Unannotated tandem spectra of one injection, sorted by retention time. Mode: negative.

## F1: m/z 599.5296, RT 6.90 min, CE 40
198.0538 [927]
259.2783 [784]
301.7758 [1000]
485.4709 [768]

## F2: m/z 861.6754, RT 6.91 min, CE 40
78.9578 [1000]
119.0264 [46]
168.0422 [246]
258.8017 [64]
281.2496 [48]
301.7871 [62]
361.9977 [51]
516.7180 [47]
787.6314 [611]

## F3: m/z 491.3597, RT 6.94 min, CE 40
119.8835 [316]
215.8009 [462]
282.2426 [351]
289.0746 [352]
301.7892 [1000]

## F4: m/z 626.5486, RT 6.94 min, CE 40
61.9870 [1000]

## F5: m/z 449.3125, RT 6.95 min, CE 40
58.3988 [756]
60.0218 [795]
78.7755 [1000]
107.2346 [791]
117.4520 [895]
126.5699 [807]
329.5388 [819]
336.2791 [816]
379.0480 [819]

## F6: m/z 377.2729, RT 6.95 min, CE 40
56.4067 [199]
90.2337 [194]
146.3529 [188]
301.7896 [1000]
331.8956 [223]

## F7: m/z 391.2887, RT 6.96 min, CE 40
59.0125 [1000]
301.8070 [67]
331.2681 [22]

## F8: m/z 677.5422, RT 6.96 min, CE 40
59.0126 [1000]
68.9945 [586]
99.0625 [104]
112.9847 [626]
301.8002 [229]

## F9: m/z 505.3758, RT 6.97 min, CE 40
59.0125 [1000]
200.8212 [23]
301.7877 [105]
445.3521 [101]

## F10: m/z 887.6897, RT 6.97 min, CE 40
78.9578 [1000]
112.9847 [47]
127.0379 [46]
138.9068 [41]
168.0421 [226]
305.1723 [41]
333.1122 [43]
386.3120 [45]
813.6505 [457]

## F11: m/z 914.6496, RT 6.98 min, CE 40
78.9578 [149]
116.9497 [94]
125.8998 [84]
141.0156 [1000]
182.2265 [84]
234.7535 [94]
301.7887 [130]
345.4125 [99]

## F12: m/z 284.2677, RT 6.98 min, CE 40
74.7538 [51]
162.2475 [42]
167.6119 [44]
284.2675 [1000]

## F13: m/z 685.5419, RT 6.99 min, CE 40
59.0125 [1000]
556.6671 [162]
561.9418 [131]
562.9485 [120]

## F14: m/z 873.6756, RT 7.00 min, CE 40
61.9871 [258]
68.9945 [59]
78.9578 [1000]
88.9735 [48]
150.1460 [52]
168.0423 [240]
199.9497 [49]
301.7875 [290]
372.0860 [53]
428.8062 [59]
813.6465 [417]

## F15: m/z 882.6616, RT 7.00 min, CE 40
70.0986 [168]
78.9580 [317]
148.0883 [190]
301.7896 [1000]
303.2328 [572]
335.2955 [426]
775.9120 [213]
808.6204 [633]
814.6697 [265]

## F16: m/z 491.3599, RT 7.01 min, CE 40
50.0265 [324]
161.8243 [359]
301.7854 [1000]
314.2999 [348]

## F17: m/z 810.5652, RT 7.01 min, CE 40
59.0126 [376]
67.0386 [63]
70.9901 [105]
76.0018 [75]
78.9580 [207]
219.9110 [77]
268.1698 [76]
281.2489 [1000]
301.8008 [107]
309.2795 [329]
609.7894 [86]
728.5604 [510]

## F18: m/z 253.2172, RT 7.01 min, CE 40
122.0313 [13]
253.2171 [1000]

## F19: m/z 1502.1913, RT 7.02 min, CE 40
140.0105 [54]
169.6954 [36]
219.8733 [37]
257.8800 [38]
281.2490 [1000]
282.2523 [298]
301.7831 [70]
309.2784 [204]
310.2841 [108]
357.1044 [47]
414.2984 [42]
464.3119 [60]
571.2084 [40]
620.9083 [49]
728.5602 [641]
729.5659 [537]
756.0444 [53]
1480.9586 [52]

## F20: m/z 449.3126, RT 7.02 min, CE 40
173.0410 [241]
301.7698 [872]
301.8145 [1000]
312.2707 [244]

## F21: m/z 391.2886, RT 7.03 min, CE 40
59.0126 [1000]
301.7962 [93]
331.2695 [31]

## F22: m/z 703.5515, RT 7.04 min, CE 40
59.0125 [1000]
255.2340 [225]
256.2350 [125]
301.8001 [505]
703.5475 [122]

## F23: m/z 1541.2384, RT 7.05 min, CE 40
140.0108 [41]
196.0376 [34]
281.2486 [1000]
282.2522 [256]
301.7810 [59]
309.2799 [87]
310.2839 [20]
446.3004 [25]
464.3174 [62]
465.3148 [23]
728.5607 [601]
729.5647 [501]

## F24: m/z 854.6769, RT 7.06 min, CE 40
78.9579 [1000]
97.9898 [69]
168.0422 [249]
183.8638 [81]
301.7982 [100]
315.0657 [69]
491.7415 [79]
559.3610 [87]
797.6557 [508]

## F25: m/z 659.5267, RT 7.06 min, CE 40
59.0126 [1000]
102.8897 [59]
171.8614 [61]
289.8431 [69]
301.7961 [89]
576.3723 [68]
614.3480 [79]

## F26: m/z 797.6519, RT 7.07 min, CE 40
78.9578 [1000]
140.0116 [22]
168.0423 [191]
283.2647 [103]
284.2671 [56]
301.7693 [20]
333.2799 [192]
334.2832 [162]
797.6591 [319]

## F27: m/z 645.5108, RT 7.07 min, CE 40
70.3391 [242]
143.4620 [224]
192.7303 [237]
301.7927 [1000]
469.7686 [254]

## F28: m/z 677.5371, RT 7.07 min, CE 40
59.0125 [1000]
129.8243 [76]
238.9090 [80]
301.8008 [101]

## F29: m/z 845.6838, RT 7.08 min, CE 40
59.0127 [44]
78.9578 [1000]
122.9838 [25]
152.9949 [26]
168.0421 [256]
269.0529 [21]
301.7952 [107]
307.2642 [26]
308.2649 [27]
335.2957 [65]
336.3001 [76]
680.5016 [22]
758.5742 [21]
771.6402 [511]
785.6305 [104]

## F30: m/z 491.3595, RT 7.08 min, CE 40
301.7762 [1000]
301.8181 [578]
347.8615 [325]
423.4843 [333]

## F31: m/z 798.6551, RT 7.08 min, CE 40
78.9577 [1000]
168.0421 [167]
301.7772 [31]
301.8103 [28]
333.2791 [41]
334.2832 [58]
335.2860 [24]
798.6607 [348]

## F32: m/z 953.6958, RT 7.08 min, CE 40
78.9578 [224]
141.0157 [1000]
161.9615 [97]
179.1096 [85]
226.0586 [94]
301.7844 [124]
505.7981 [105]
797.6585 [146]

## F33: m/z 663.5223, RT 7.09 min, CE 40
173.1982 [880]
277.1638 [960]
289.1651 [1000]
331.0027 [934]

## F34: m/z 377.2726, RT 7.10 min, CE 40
58.9497 [447]
81.8799 [507]
215.9722 [500]
301.7748 [651]
301.8094 [1000]

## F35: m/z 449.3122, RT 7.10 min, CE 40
85.0552 [240]
125.9424 [241]
301.7787 [1000]
313.7770 [288]
446.7867 [255]

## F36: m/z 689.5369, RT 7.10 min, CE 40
247.7644 [489]
261.0872 [513]
301.7958 [1000]
377.0875 [604]
443.2840 [557]
548.8951 [551]
642.2134 [532]

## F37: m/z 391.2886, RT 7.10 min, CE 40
59.0125 [1000]
301.7868 [33]

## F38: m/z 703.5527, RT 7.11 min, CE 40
59.0125 [1000]
186.2143 [29]
301.7677 [57]
301.8091 [109]
308.1641 [32]
343.2132 [37]
395.3944 [32]
396.3905 [99]
396.4508 [32]
460.9050 [33]
622.1387 [33]

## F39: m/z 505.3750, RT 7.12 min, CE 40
59.0125 [1000]
82.9712 [25]
204.9676 [22]
216.2602 [27]
301.7697 [24]
301.8040 [44]
404.4576 [23]
445.3537 [86]

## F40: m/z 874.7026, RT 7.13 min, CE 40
61.9870 [707]
78.9577 [1000]
80.9623 [107]
168.0415 [213]
169.0459 [40]
227.2002 [57]
229.9895 [36]
255.2325 [228]
283.2651 [100]
301.7796 [43]
301.8182 [31]
309.2805 [226]
337.3125 [119]
527.6938 [31]
788.5616 [34]
798.6581 [51]
799.6550 [71]
800.6548 [514]

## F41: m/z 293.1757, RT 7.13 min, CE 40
71.0126 [66]
79.9567 [21]
136.0882 [231]
177.0912 [72]
192.1141 [239]
193.1590 [390]
205.1230 [75]
218.0964 [25]
220.1460 [468]
221.1290 [43]
221.1540 [1000]
236.1050 [729]
249.1861 [155]
293.1764 [326]

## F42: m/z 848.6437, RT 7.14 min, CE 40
59.0128 [100]
61.9871 [555]
72.9726 [76]
78.9578 [1000]
168.0425 [184]
173.9034 [70]
255.2335 [330]
283.2632 [350]
301.8033 [85]
311.2959 [218]
514.9661 [73]
774.6225 [403]
791.9985 [72]
798.6581 [96]

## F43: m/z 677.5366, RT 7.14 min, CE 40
59.0125 [1000]
85.9008 [43]
112.9843 [60]
126.1327 [56]
301.7685 [100]
301.8089 [165]
357.2603 [52]

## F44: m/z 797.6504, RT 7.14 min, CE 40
78.9577 [1000]
168.0422 [193]
301.7964 [67]
797.6541 [314]

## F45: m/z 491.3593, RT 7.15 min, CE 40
51.5079 [394]
75.2134 [475]
77.6327 [387]
84.4313 [427]
91.4131 [464]
126.2266 [435]
149.9133 [436]
243.6064 [465]
249.5435 [495]
260.6309 [415]
298.9917 [502]
301.7783 [1000]

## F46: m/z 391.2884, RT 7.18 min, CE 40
59.0125 [1000]
301.8028 [29]
331.2703 [20]

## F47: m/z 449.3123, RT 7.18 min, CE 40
50.9756 [203]
67.0347 [243]
121.9949 [224]
301.7951 [1000]
354.7355 [284]

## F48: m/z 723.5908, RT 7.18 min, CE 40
61.9870 [1000]
88.0033 [38]
116.1533 [44]
139.8707 [39]
160.9660 [38]
182.9108 [40]
205.8111 [39]
301.7799 [38]
337.1896 [43]
369.3152 [40]
457.3326 [143]
595.6149 [40]
622.4680 [39]
723.5904 [75]

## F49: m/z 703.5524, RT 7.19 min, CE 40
59.0125 [1000]
129.9402 [22]
132.0656 [25]
159.8593 [25]
221.0581 [25]
254.0814 [26]
293.7022 [25]
301.7767 [105]
301.8180 [45]
521.8225 [26]

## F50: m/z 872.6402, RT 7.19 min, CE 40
78.9577 [1000]
96.9682 [22]
152.9947 [78]
168.0420 [220]
281.2499 [48]
367.3578 [128]
503.3492 [42]
785.6077 [82]
797.6585 [26]
798.6566 [438]
872.6423 [21]

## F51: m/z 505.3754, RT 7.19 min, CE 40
59.0125 [1000]
283.2244 [26]
301.7690 [58]
301.8130 [90]
331.2674 [31]
445.3547 [91]

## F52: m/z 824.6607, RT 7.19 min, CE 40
59.0124 [1000]
61.9871 [154]
71.0126 [493]
78.9577 [246]
85.0282 [93]
89.0229 [387]
101.0232 [255]
113.0231 [114]
119.0338 [197]
194.2498 [72]
301.7858 [371]
305.2460 [82]
335.3306 [115]
465.8466 [82]
542.0161 [80]
644.5983 [320]
662.6041 [124]
824.6633 [438]

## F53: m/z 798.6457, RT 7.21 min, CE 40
59.0125 [1000]
71.0125 [599]
78.9578 [740]
85.0283 [125]
89.0231 [551]
101.0231 [361]
113.0234 [163]
119.0338 [249]
143.0339 [60]
168.0423 [96]
179.0556 [135]
280.2659 [73]
301.7730 [107]
301.8123 [100]
309.3189 [121]
618.5836 [429]
636.5917 [133]
798.6508 [812]

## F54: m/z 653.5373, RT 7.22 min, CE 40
59.0125 [1000]
103.9450 [76]
115.8423 [60]
150.8101 [63]
154.9213 [61]
261.7187 [70]
301.7635 [118]
301.8061 [294]
392.3974 [62]

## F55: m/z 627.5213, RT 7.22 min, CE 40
59.0125 [1000]
61.9873 [489]
156.1998 [141]
301.7919 [210]
413.9440 [175]
612.6674 [134]

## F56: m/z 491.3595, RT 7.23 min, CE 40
69.1019 [448]
70.0010 [370]
212.1489 [428]
249.1170 [416]
292.2443 [507]
301.7812 [1000]

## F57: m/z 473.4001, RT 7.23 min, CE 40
55.9911 [57]
96.8848 [51]
301.7780 [67]
463.4571 [57]
473.3999 [1000]

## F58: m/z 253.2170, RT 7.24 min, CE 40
249.2098 [13]
253.2171 [1000]

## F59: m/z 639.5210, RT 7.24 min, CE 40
66.7874 [174]
76.3345 [170]
77.5483 [161]
78.1509 [160]
89.7023 [176]
109.2316 [167]
128.6510 [158]
180.7135 [205]
231.6394 [172]
301.7841 [1000]
535.2726 [228]

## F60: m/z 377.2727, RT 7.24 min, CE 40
65.8460 [380]
72.8617 [360]
79.7385 [342]
183.5068 [359]
301.7698 [1000]
301.8115 [984]

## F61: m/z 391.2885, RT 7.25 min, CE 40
59.0125 [1000]
301.7729 [40]
301.8164 [28]

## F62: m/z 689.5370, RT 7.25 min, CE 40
78.7684 [447]
95.8404 [534]
124.2515 [511]
301.7701 [1000]
301.8092 [847]

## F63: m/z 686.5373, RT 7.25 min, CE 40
207.9280 [822]
258.1208 [738]
295.7653 [666]
301.7973 [885]
415.9589 [703]
447.1436 [764]
571.2513 [1000]

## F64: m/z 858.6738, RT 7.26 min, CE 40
71.0126 [98]
78.9577 [1000]
89.0231 [87]
101.0231 [37]
119.0338 [37]
168.0420 [226]
169.0462 [22]
179.0558 [23]
301.7986 [78]
618.5834 [47]
636.5884 [21]
639.9503 [21]
798.4833 [26]
798.6537 [646]

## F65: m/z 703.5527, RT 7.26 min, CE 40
59.0125 [1000]
301.7915 [44]

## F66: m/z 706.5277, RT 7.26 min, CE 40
59.0128 [135]
61.9871 [1000]
110.8456 [44]
174.8997 [46]
301.8008 [68]
371.7955 [38]
660.5947 [58]

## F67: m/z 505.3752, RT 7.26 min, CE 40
59.0125 [1000]
301.8062 [65]
331.2656 [27]
445.3549 [75]

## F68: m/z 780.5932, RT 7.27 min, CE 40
61.9871 [397]
78.9578 [327]
114.1365 [40]
140.0104 [66]
153.8986 [42]
196.0379 [47]
267.3145 [39]
301.7883 [139]
331.2618 [44]
333.2794 [428]
335.2954 [592]
337.3098 [50]
339.8467 [37]
361.3109 [1000]
436.2860 [78]
446.3112 [39]
513.7900 [39]
780.5903 [457]

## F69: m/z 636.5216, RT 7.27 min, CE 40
50.6832 [260]
59.3442 [271]
86.5403 [283]
135.7783 [327]
154.7057 [292]
166.0773 [337]
260.3125 [318]
301.8052 [1000]

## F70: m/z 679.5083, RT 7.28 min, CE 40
53.9072 [28]
59.0125 [1000]
301.7907 [39]
418.1811 [31]

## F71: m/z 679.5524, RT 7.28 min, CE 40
59.0125 [1000]
69.0177 [25]
80.9046 [26]
86.9243 [24]
249.7690 [22]
301.7807 [100]
523.5013 [24]

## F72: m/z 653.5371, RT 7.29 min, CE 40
59.0125 [1000]
301.7904 [20]

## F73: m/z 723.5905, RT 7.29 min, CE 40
59.0126 [29]
61.9870 [1000]
301.8058 [50]

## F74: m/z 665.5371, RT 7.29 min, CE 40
78.9299 [365]
251.7167 [393]
272.9539 [460]
301.7693 [863]
301.8117 [1000]
310.2411 [414]
582.4393 [463]

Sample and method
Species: Homo sapiens; Rickettsia parkeri
Acquired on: Thermo Q Exactive HF hybrid Orbitrap
Study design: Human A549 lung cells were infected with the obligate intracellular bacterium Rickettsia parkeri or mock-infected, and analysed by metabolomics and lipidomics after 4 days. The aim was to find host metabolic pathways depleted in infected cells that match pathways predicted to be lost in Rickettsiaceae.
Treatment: Rickettsia parkeri infection
Time: 4 days
Strain: A549
Material: A549 cells
Data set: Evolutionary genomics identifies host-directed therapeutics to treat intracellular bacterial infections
